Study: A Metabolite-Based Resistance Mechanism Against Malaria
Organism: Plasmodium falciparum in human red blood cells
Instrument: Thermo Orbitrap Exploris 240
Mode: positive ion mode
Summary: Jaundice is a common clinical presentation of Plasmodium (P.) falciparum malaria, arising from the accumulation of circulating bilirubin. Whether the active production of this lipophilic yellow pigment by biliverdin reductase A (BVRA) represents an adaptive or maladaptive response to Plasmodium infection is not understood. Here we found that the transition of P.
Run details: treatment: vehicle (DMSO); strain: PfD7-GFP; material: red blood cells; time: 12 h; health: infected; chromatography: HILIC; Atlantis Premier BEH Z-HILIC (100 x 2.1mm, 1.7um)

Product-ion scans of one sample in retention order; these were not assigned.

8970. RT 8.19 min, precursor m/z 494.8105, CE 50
61.9900; 100
137.1548; 90
325.2477; 95
421.8354; 99
463.4171; 82

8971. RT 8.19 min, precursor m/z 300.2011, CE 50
54.5752; 83
64.0366; 100
154.0996; 95

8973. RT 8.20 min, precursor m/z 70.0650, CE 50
70.0650; 100

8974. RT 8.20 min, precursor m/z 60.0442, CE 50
42.0338; 2
42.8598; 1
43.0178; 39
60.0443; 100

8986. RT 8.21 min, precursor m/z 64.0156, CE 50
40.3197; 86
40.9727; 76
41.4404; 76
46.0816; 78
46.9769; 65
47.6260; 76
48.0300; 66
49.3133; 77
51.2322; 85
51.8219; 75
52.0924; 79
54.4953; 84
56.0331; 79
56.1288; 79
57.2669; 100
58.4018; 77
58.9212; 72
59.9034; 75
61.5845; 81
61.8484; 79

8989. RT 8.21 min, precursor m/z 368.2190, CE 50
50.0983; 77
52.2840; 77
57.6787; 86
65.8552; 92
66.2279; 100
78.1291; 75

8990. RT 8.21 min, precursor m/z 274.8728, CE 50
112.8384; 100
142.4494; 86

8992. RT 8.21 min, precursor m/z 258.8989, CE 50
57.0948; 90
57.6214; 77
60.9936; 100
70.1643; 87
100.9071; 100
218.5241; 97

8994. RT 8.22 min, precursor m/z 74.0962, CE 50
46.0650; 11
74.0963; 100

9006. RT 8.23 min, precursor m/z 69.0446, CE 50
42.4366; 10
55.5043; 10
69.0446; 100

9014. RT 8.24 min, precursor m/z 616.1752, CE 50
271.7890; 5
335.7824; 6
359.8782; 5
483.1281; 21
497.1433; 43
498.1493; 67
557.1635; 69
616.1750; 100

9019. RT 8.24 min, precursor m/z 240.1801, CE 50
60.0994; 79
66.8417; 78
69.4509; 75
91.2607; 69
94.1202; 72
131.5460; 100
177.0519; 75
180.2797; 70

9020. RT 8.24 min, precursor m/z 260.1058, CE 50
61.9158; 70
62.3685; 70
69.7447; 77
69.7492; 69
131.7999; 75
142.0217; 74
201.0925; 100

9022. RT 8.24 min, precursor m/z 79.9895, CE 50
80.0493; 100

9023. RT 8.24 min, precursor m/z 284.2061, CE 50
57.6823; 87
71.0924; 91
99.5351; 91
104.7987; 100
127.8655; 96
143.5787; 83
156.9193; 97
202.5573; 85
245.4634; 96

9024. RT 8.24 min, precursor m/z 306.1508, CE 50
51.0409; 88
74.9386; 85
91.0546; 100
300.2967; 88

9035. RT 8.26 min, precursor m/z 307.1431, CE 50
56.2874; 44
126.4126; 41
179.5445; 43
187.0538; 57
261.1395; 100

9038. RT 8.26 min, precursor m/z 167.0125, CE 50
67.0177; 54
84.9596; 100
125.9849; 55

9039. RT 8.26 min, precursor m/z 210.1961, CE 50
47.5016; 96
65.0837; 100
80.8009; 86
113.1267; 85
139.1222; 94

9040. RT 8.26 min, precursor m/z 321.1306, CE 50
55.4207; 93
77.4202; 86
91.0099; 89
116.7622; 88
270.5549; 100

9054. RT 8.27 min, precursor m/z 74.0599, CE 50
46.0650; 100
74.0602; 8

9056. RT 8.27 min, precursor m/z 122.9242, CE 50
54.9546; 25
76.0945; 81
80.0493; 100
107.9301; 28

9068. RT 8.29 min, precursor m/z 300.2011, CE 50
104.0692; 92
139.8479; 100
164.0776; 88
239.1468; 76

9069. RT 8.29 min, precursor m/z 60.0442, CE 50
42.0337; 2
42.5040; 1
43.0177; 39
43.9516; 1
49.8277; 1
55.0296; 1
60.0443; 100

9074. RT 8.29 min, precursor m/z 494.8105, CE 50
54.0524; 76
93.1289; 93
236.8755; 90
370.9008; 100
393.2692; 78
453.6811; 77
489.7202; 100

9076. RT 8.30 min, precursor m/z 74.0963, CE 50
46.0651; 11
74.0964; 100

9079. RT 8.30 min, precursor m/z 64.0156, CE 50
46.5212; 85
46.8645; 100
62.1873; 88

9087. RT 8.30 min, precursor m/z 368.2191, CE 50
54.7571; 99
58.6482; 100
64.6869; 96
123.3282; 92
134.3274; 86
223.2430; 89

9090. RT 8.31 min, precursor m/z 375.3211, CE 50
84.8970; 87
97.2863; 100
209.2846; 95

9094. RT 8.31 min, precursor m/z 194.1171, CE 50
58.0651; 27
107.0491; 25
135.0441; 100
194.1171; 76

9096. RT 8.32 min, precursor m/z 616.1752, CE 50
75.9746; 8
307.7386; 10
319.0118; 10
433.1527; 10
483.1259; 14
484.1394; 11
497.1440; 64
498.1510; 72
557.1617; 93
616.1749; 100

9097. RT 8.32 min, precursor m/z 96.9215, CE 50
62.4199; 81
65.1519; 82
65.6840; 76
86.2741; 100
92.2393; 80

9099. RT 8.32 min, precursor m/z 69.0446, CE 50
42.4896; 10
53.6440; 10
57.7114; 11
69.0446; 100

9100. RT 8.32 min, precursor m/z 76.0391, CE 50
57.8990; 93
76.0389; 100

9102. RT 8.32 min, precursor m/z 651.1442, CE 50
473.3345; 23
482.1143; 42
483.1284; 50
497.1404; 50
498.1507; 40
541.1323; 34
542.1409; 38
557.1638; 76
615.1713; 100
651.1457; 38

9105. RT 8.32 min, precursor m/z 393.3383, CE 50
59.9503; 29
75.9871; 29
100.8801; 33
163.1906; 37
176.0766; 35
210.1991; 30
322.2509; 100

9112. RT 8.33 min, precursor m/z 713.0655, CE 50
78.1706; 76
218.0715; 84
285.0467; 100
304.6638; 91
520.8618; 83

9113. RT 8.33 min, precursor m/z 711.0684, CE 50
104.2903; 71
170.8040; 100
210.5648; 79
241.1035; 73

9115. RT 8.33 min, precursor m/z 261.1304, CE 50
58.9631; 37
84.0441; 45
86.0963; 100
148.8891; 41

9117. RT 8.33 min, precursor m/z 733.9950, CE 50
125.1835; 82
153.7659; 96
228.4230; 94
491.1990; 84
594.0573; 100
